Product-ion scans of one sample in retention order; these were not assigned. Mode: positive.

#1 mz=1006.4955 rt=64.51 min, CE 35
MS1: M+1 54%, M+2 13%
297.9107: 5
482.2915: 5
483.5259: 4
512.1511: 4
624.9240: 4
661.3458: 8
689.9363: 7
740.5414: 5
753.8834: 4
760.7094: 6
776.3537: 5
816.7177: 4
825.5116: 4
843.2385: 4
844.4957: 4
859.0760: 8
861.4187: 6
892.1919: 4
893.4436: 7
914.1249: 5
914.9031: 12
942.5148: 7
948.5208: 4
949.7191: 7
951.4609: 35
952.5259: 13
963.8105: 13
966.5109: 6
967.8737: 30
976.7860: 15
977.5588: 16
981.6245: 5
987.8468: 9
988.4648: 100
992.7603: 10
995.7771: 8

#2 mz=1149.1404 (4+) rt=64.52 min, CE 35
687.5141: 8
714.1576: 9
770.5169: 17
818.2067: 7
820.5543: 4
826.8564: 24
827.7020: 18
867.5006: 8
868.4012: 4
869.5085: 4
876.6351: 57
877.5449: 9
905.0807: 13
911.7260: 7
926.1476: 65
927.2437: 8
938.8280: 6
961.4116: 59
962.1406: 59
1334.5695: 44
1335.2605: 100
1335.8839: 52
1357.9249: 4
1370.0123: 20
1370.9886: 63
1419.5228: 19
1420.4496: 63
1468.8879: 5
1469.6262: 23
1470.3007: 14
1470.9993: 4
1525.3960: 4
1526.0303: 12
1526.6571: 11
1582.8175: 5
1609.5653: 9

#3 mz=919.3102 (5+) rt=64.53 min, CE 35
622.5988: 36
641.3183: 30
686.8636: 32
687.6849: 33
714.5679: 19
743.2871: 15
762.0064: 19
770.4659: 20
771.2155: 24
800.3644: 17
817.9564: 38
818.9061: 18
826.8918: 36
857.5478: 28
867.6093: 35
876.6272: 71
890.0878: 31
925.9392: 21
938.8477: 91
947.3117: 30
952.4869: 15
961.6099: 100
980.0034: 36
994.9046: 20
995.6479: 65
1017.7377: 29
1018.4007: 30
1045.2410: 38
1055.7388: 20
1137.4033: 22
1138.1453: 26
1194.7839: 22
1334.8358: 59
1335.5931: 38
1370.0404: 31
1371.0944: 24

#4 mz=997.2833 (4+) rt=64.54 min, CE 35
726.2604: 7
774.0125: 10
777.1147: 7
790.2515: 6
805.0526: 6
860.8184: 21
865.5073: 7
887.3458: 6
896.4585: 15
906.1669: 16
909.9280: 13
911.1133: 7
913.3683: 7
915.1863: 13
939.2694: 7
976.2998: 46
977.1604: 37
984.9517: 7
1038.3401: 7
1069.2781: 15
1070.9814: 100
1071.8933: 26
1072.5938: 8
1081.0941: 7
1082.7263: 27
1083.4055: 21
1117.8706: 15
1118.9324: 11
1120.0972: 36
1132.6130: 16
1143.3674: 6
1158.5236: 15
1175.3792: 10
1204.8630: 14
1217.6318: 16
1358.8981: 13

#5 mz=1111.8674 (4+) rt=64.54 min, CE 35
591.8516: 4
640.0540: 3
648.5450: 12
649.4996: 2
696.5135: 3
704.7806: 15
705.4924: 13
859.9694: 4
1013.5098: 18
1051.2791: 2
1364.8788: 6
1365.6879: 6
1408.6835: 5
1409.6598: 4
1518.7755: 13
1519.8422: 100
1576.0156: 2
1576.6493: 3

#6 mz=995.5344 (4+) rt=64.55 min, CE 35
311.8195: 23
377.1899: 23
428.2645: 40
504.1839: 25
683.1390: 24
700.5559: 30
709.5548: 37
757.6270: 29
817.4446: 65
877.0930: 27
886.5803: 31
906.6421: 26
913.3064: 30
918.8290: 100
919.8655: 41
922.9386: 52
977.4443: 28
1074.9487: 92
1080.2112: 78
1082.0214: 32
1129.3676: 47
1130.8878: 88
1145.6326: 30
1187.2036: 30
1195.6250: 23
1214.5039: 24
1216.3748: 25
1238.4553: 28
1297.0387: 25
1369.5585: 31
1371.0128: 35
1413.7775: 33
1415.0693: 37
1439.6614: 25
1604.7872: 28
1618.2452: 25

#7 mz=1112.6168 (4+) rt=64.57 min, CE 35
591.8717: 7
648.3984: 14
696.1445: 7
705.0132: 32
706.1011: 2
859.6725: 5
1012.6636: 9
1013.4026: 10
1050.8030: 4
1295.5275: 2
1364.0245: 8
1364.8657: 7
1408.5699: 7
1409.7017: 5
1518.2008: 7
1519.0258: 100
1519.9261: 14
1575.3625: 3
1576.1429: 4

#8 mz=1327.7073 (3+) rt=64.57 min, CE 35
606.2795: 5
624.1237: 7
771.0829: 11
1036.2067: 15
1037.2520: 4
1067.9702: 4
1119.0015: 8
1167.0845: 8
1202.5109: 9
1215.5298: 7
1238.4447: 5
1240.6130: 5
1356.3827: 21
1357.3157: 65
1358.1920: 5
1370.0371: 17
1370.9041: 38
1371.7644: 7
1405.8121: 14
1406.6564: 23
1407.3502: 9
1419.8668: 16
1420.7091: 10
1462.4513: 36
1463.4531: 65
1475.9357: 24
1476.8702: 45
1477.8052: 4
1556.0795: 4
1603.9965: 49
1605.0573: 100
1617.5553: 25
1618.6602: 78
1678.3867: 8
1691.5077: 5
1735.7826: 6

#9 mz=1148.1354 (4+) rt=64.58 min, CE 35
686.6522: 5
713.9676: 5
735.0042: 4
761.7727: 6
770.5853: 26
820.2950: 4
827.1200: 34
867.7742: 5
869.6162: 5
876.6156: 54
905.1389: 13
912.0957: 10
917.0997: 7
926.1208: 57
927.2397: 6
938.8003: 6
952.7982: 8
961.6193: 100
962.5784: 15
1137.7838: 5
1334.3588: 24
1335.0516: 100
1335.9178: 68
1358.1957: 5
1370.4448: 55
1371.2950: 41
1419.4031: 5
1420.0959: 37
1420.8033: 35
1469.1378: 9
1470.1071: 41
1526.1576: 19
1526.8505: 11
1583.4755: 5
1609.5740: 10
1674.5023: 5

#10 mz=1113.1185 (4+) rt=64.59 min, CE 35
591.7887: 2
592.4893: 2
639.6327: 4
648.1674: 15
648.9844: 10
696.0057: 4
705.0432: 37
705.9315: 5
738.2238: 4
859.4216: 5
1012.7836: 2
1013.4083: 17
1014.1149: 5
1051.1738: 3
1364.6105: 10
1365.4943: 10
1408.6946: 11
1409.7480: 6
1410.9027: 3
1486.4097: 2
1519.1031: 44
1519.9994: 100
1520.9758: 3
1575.9869: 7
1576.6569: 2

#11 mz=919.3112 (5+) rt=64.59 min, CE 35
622.4921: 14
686.3813: 56
687.6478: 30
704.9363: 20
793.3217: 15
797.3624: 15
809.5173: 14
817.8577: 27
818.6899: 30
827.4032: 23
857.0812: 17
857.9006: 14
867.9669: 18
876.5874: 57
877.8674: 14
890.3449: 38
926.0801: 33
938.2378: 45
939.1578: 61
946.7952: 20
961.6959: 100
974.2670: 14
979.9560: 22
994.9694: 17
995.7679: 30
1017.7031: 21
1044.6868: 17
1045.4297: 17
1073.2932: 27
1137.5334: 27
1138.2949: 14
1158.8970: 16
1183.1221: 17
1334.8899: 58
1335.7035: 50
1370.8690: 14

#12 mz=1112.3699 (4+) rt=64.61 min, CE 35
591.7604: 7
639.3270: 6
648.4755: 20
695.7704: 3
696.3928: 4
704.8209: 33
705.5536: 8
736.9531: 2
859.6281: 5
1012.8611: 25
1050.6166: 7
1295.5348: 3
1296.5314: 2
1363.7572: 5
1364.4344: 9
1408.9315: 9
1409.8462: 2
1413.3596: 3
1486.3248: 3
1518.5406: 100
1519.5098: 31
1575.2434: 5

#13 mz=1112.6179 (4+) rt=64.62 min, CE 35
535.3555: 3
583.0552: 3
591.9352: 6
634.3322: 2
639.6141: 3
648.2609: 21
649.0087: 8
695.9724: 8
705.0074: 47
705.8967: 4
859.6591: 9
1012.9988: 35
1050.5620: 4
1088.1702: 3
1182.4762: 3
1234.9341: 2
1295.6262: 5
1364.1672: 10
1364.8159: 5
1365.4277: 4
1408.6843: 11
1409.7979: 7
1486.0316: 3
1486.6597: 3
1518.6339: 79
1519.4696: 100
1575.5801: 4
1576.3070: 5

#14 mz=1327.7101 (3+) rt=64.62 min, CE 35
624.0099: 6
771.1234: 16
773.1633: 7
1036.1813: 10
1069.9675: 5
1119.2668: 12
1127.7905: 5
1166.8936: 5
1167.9885: 5
1202.0007: 6
1202.7792: 9
1215.9653: 7
1220.4548: 5
1266.1577: 11
1356.3655: 33
1357.2687: 52
1358.0745: 11
1370.3762: 47
1371.2816: 23
1371.9519: 6
1405.9327: 16
1406.7709: 28
1419.5050: 11
1420.2972: 13
1462.6967: 45
1463.5571: 49
1476.1294: 22
1476.7308: 22
1477.4987: 17
1604.0360: 49
1605.0139: 100
1617.6827: 36
1618.5533: 41
1619.3765: 23
1678.7373: 5
1735.7692: 9

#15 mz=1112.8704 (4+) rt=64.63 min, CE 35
591.8982: 6
639.4667: 3
648.4172: 19
649.4239: 3
673.5281: 2
696.0562: 9
705.0350: 49
705.9214: 3
859.6151: 7
1013.2913: 24
1014.0984: 3
1050.9777: 4
1224.3123: 2
1364.0529: 7
1365.0177: 12
1408.6556: 10
1409.7335: 5
1413.9818: 4
1470.5079: 3
1518.2523: 8
1519.0790: 100
1519.8875: 67
1550.7773: 4
1575.1731: 4
1576.1110: 8

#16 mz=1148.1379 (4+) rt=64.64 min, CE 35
622.0319: 4
713.8557: 6
761.9197: 4
768.6930: 5
770.6656: 17
796.8212: 7
812.8881: 5
820.0449: 15
827.1589: 18
849.1460: 3
871.7631: 7
876.3235: 24
891.0038: 4
898.1604: 5
903.0865: 4
904.8806: 5
910.4596: 3
912.0282: 15
926.0824: 36
938.0906: 8
952.9553: 10
961.5837: 40
985.4335: 4
994.8167: 3
997.6591: 3
1101.8025: 8
1129.6150: 5
1257.9551: 5
1295.7830: 6
1334.2626: 100
1369.9108: 43
1419.3182: 46
1469.0537: 15
1525.3597: 4
1609.1068: 17
1673.7205: 21

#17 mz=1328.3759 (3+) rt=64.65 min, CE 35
771.1016: 9
773.1337: 9
1036.1035: 10
1037.4143: 5
1038.2505: 8
1119.5535: 10
1167.1702: 7
1202.2949: 6
1203.3467: 8
1266.2899: 5
1267.4857: 5
1356.5703: 15
1357.5441: 62
1358.4967: 23
1370.3953: 13
1371.3937: 27
1372.3676: 5
1406.4792: 20
1407.2018: 18
1407.9384: 15
1420.2769: 10
1421.4126: 9
1462.5052: 10
1463.5690: 82
1464.5524: 23
1476.3396: 10
1477.2648: 23
1478.1697: 10
1603.8265: 5
1604.9838: 100
1606.0374: 58
1617.7987: 7
1618.5568: 25
1619.5228: 31
1678.9929: 5
1736.9244: 5

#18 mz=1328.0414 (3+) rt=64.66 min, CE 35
623.9789: 8
771.1282: 18
773.1462: 10
1036.0671: 15
1038.1418: 12
1068.0688: 8
1119.3293: 15
1167.2853: 9
1202.4897: 15
1203.4629: 10
1240.4509: 9
1266.3003: 12
1356.4795: 29
1357.2006: 58
1357.9795: 53
1370.8387: 60
1371.9189: 13
1406.6871: 52
1407.5573: 24
1419.4746: 8
1420.4467: 17
1421.4335: 7
1462.4979: 27
1463.1976: 65
1464.0441: 71
1476.4491: 29
1477.3690: 40
1478.3777: 9
1604.0076: 29
1604.7896: 100
1605.6641: 84
1618.0032: 38
1618.7300: 38
1619.4663: 23
1678.6283: 8
1736.5828: 10

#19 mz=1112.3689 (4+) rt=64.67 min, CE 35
591.0649: 2
591.9277: 9
639.6627: 4
648.3489: 15
684.4910: 2
695.9186: 7
696.6682: 6
704.8728: 39
706.0361: 2
755.3281: 2
859.5065: 5
1012.3885: 11
1013.1012: 21
1050.4177: 4
1182.5856: 3
1295.5056: 3
1363.6473: 6
1364.4932: 7
1408.7516: 11
1413.8689: 2
1518.5953: 100
1519.3975: 41
1575.2349: 6

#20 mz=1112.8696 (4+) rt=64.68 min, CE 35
591.6771: 3
648.3000: 8
649.0479: 4
696.0914: 3
704.8788: 20
705.5195: 13
859.4763: 4
1012.6868: 3
1013.4004: 12
1069.6396: 2
1364.9362: 11
1408.6479: 4
1409.8365: 4
1518.2581: 5
1519.4299: 100
1575.6841: 3

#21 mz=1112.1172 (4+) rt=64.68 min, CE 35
583.0400: 2
590.7329: 2
639.3571: 4
648.3527: 13
684.4574: 3
690.7426: 3
695.7788: 4
704.9472: 26
859.4204: 2
1012.5781: 15
1050.5272: 4
1093.1638: 2
1363.9830: 9
1408.7235: 11
1486.5966: 2
1518.4435: 100
1519.2668: 5
1574.8174: 7
1575.4576: 2

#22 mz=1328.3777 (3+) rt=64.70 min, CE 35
608.1724: 4
624.0164: 7
771.0231: 9
773.1292: 10
1036.1388: 9
1037.5126: 5
1038.2842: 10
1068.1836: 7
1119.5715: 11
1167.1219: 5
1202.2738: 7
1203.1746: 8
1266.2778: 5
1356.5714: 18
1357.7986: 89
1370.2771: 12
1371.0773: 18
1371.8230: 12
1406.5077: 16
1407.3353: 29
1408.3741: 5
1420.2994: 12
1421.2814: 9
1462.3372: 7
1463.1202: 39
1464.0881: 79
1476.7042: 11
1477.5111: 21
1513.6796: 5
1604.1019: 11
1605.0359: 100
1606.0796: 65
1618.0148: 12
1619.1293: 40
1619.9246: 9
1736.0320: 7

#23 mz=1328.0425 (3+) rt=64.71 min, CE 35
624.0717: 7
771.0746: 17
772.2822: 6
773.2175: 12
1036.1642: 13
1118.9701: 7
1119.8866: 9
1167.2201: 10
1202.7217: 22
1266.4154: 8
1356.4802: 32
1357.3904: 83
1358.2566: 29
1369.9879: 9
1370.6500: 23
1371.3667: 31
1406.0825: 20
1406.9473: 49
1407.7838: 15
1420.1886: 16
1421.1605: 10
1462.7374: 59
1463.6581: 96
1464.8313: 8
1476.1957: 25
1477.0012: 47
1477.8893: 17
1512.8701: 7
1604.2159: 62
1605.0284: 100
1605.7122: 60
1617.6617: 13
1618.6084: 54
1619.4731: 29
1678.1256: 8
1736.0837: 7

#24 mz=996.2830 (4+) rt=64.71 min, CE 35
624.4982: 19
844.4365: 21
878.5719: 17
905.1105: 23
909.0820: 28
910.0389: 96
911.0737: 37
914.4781: 41
919.1765: 16
937.5498: 15
938.2557: 23
938.9138: 20
975.1935: 32
976.0901: 27
977.3196: 15
1055.9702: 19
1057.3362: 13
1068.5093: 23
1070.3917: 100
1071.5590: 38
1081.3267: 92
1082.2450: 47
1083.1866: 25
1118.0646: 30
1119.9254: 15
1130.7271: 40
1131.8851: 20
1157.0084: 14
1157.8700: 27
1175.2885: 14
1188.7153: 14
1202.6667: 15
1216.1532: 57
1241.0466: 13
1267.7114: 16
1371.2517: 20

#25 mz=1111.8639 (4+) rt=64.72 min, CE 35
592.0157: 3
648.4183: 10
690.7599: 2
696.0340: 2
704.8248: 30
859.5780: 5
1012.6385: 13
1050.9117: 3
1295.6301: 3
1363.9548: 12
1408.4779: 5
1518.5297: 100
1519.6055: 6
1575.2117: 5

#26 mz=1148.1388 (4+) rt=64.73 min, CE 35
601.3727: 3
686.5493: 6
698.2634: 7
699.7870: 4
713.8501: 16
736.6019: 4
762.0869: 6
770.4152: 18
791.4318: 10
809.4943: 4
818.0586: 10
852.8619: 5
855.5143: 3
869.7418: 3
876.4414: 31
904.9730: 4
911.9006: 4
925.8496: 23
947.4238: 4
952.4380: 5
961.3013: 31
1002.7097: 4
1037.3123: 4
1045.2600: 3
1129.3630: 6
1277.5114: 4
1334.3342: 100
1369.7626: 30
1398.2406: 3
1419.2803: 35
1420.0597: 5
1468.7225: 17
1525.2452: 20
1582.3188: 7
1609.5719: 3
1673.4270: 6

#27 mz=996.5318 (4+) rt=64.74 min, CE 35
745.7642: 17
770.6998: 14
775.1881: 20
802.9150: 22
804.0426: 23
845.0930: 18
860.0438: 43
861.8086: 16
905.4424: 19
910.0598: 57
913.4746: 19
914.8162: 49
938.2356: 28
955.2130: 15
975.4604: 32
976.4479: 80
1009.0737: 17
1068.5472: 28
1069.5037: 18
1070.4170: 100
1081.4534: 100
1082.4182: 69
1118.8508: 19
1119.7076: 19
1131.3879: 83
1186.8271: 16
1187.5741: 16
1188.2643: 14
1201.4240: 13
1215.5411: 16
1216.5693: 81
1217.5924: 13
1241.4700: 22
1357.3000: 16
1371.3140: 21
1372.3859: 15

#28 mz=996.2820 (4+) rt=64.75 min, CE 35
665.4484: 18
678.5250: 26
774.5842: 18
803.4728: 27
833.4312: 16
834.3088: 20
851.6686: 20
861.0999: 24
905.0176: 22
909.8597: 17
914.1376: 70
933.8500: 20
937.4055: 22
938.5050: 53
975.8671: 20
1067.4238: 41
1068.1289: 66
1070.2257: 100
1071.1561: 40
1080.7788: 52
1081.7910: 61
1082.6443: 44
1117.8081: 19
1119.1615: 16
1130.3546: 27
1131.1616: 33
1131.9124: 37
1157.7012: 45
1158.9268: 17
1206.8014: 32
1216.2163: 40
1217.4281: 24
1240.6268: 20
1241.5631: 18
1370.4484: 20
1371.3485: 16

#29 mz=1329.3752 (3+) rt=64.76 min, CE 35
608.3048: 4
626.1658: 8
773.1575: 11
774.0986: 3
1038.1943: 12
1039.1152: 3
1071.3191: 7
1120.2827: 7
1169.1783: 8
1170.2742: 3
1203.7550: 10
1204.4177: 5
1268.3813: 5
1269.3918: 3
1357.9392: 30
1358.9480: 65
1371.9133: 5
1372.7756: 5
1407.5504: 18
1408.4528: 28
1463.6932: 17
1464.5421: 63
1465.3973: 27
1466.3534: 4
1478.5782: 7
1557.4978: 4
1558.3264: 5
1605.1962: 14
1606.1600: 100
1606.9139: 30
1607.5822: 21
1619.6271: 10
1620.5797: 7
1679.9850: 6
1737.1212: 8
1737.9689: 3

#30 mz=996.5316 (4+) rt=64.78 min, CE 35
744.6014: 14
771.2118: 20
772.1844: 13
775.0912: 29
804.9998: 12
834.2401: 15
900.6042: 14
905.8264: 35
909.0457: 41
910.0620: 60
910.9962: 16
914.4880: 38
915.2123: 26
937.9161: 18
938.8838: 21
952.5740: 18
975.9023: 100
1008.8583: 14
1068.2010: 24
1070.1055: 62
1070.7944: 44
1071.5974: 16
1081.5388: 100
1082.3630: 98
1083.0342: 20
1118.1169: 12
1120.0664: 18
1131.3279: 50
1132.2404: 34
1157.8481: 45
1169.0784: 11
1188.8352: 24
1206.7706: 20
1215.9180: 36
1216.8865: 41
1370.6654: 25

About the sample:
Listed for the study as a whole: Petroselinum crispum, blank sample
Instrument: LTQ-FT (Thermo Fisher Scientific)
Sample: organism: Petroselinum crispum; cultivar: Paramount; tissue: shoot; treatment: greenhouse grown, 34S labeled
Title: LC-MS analysis of parsley
Accession: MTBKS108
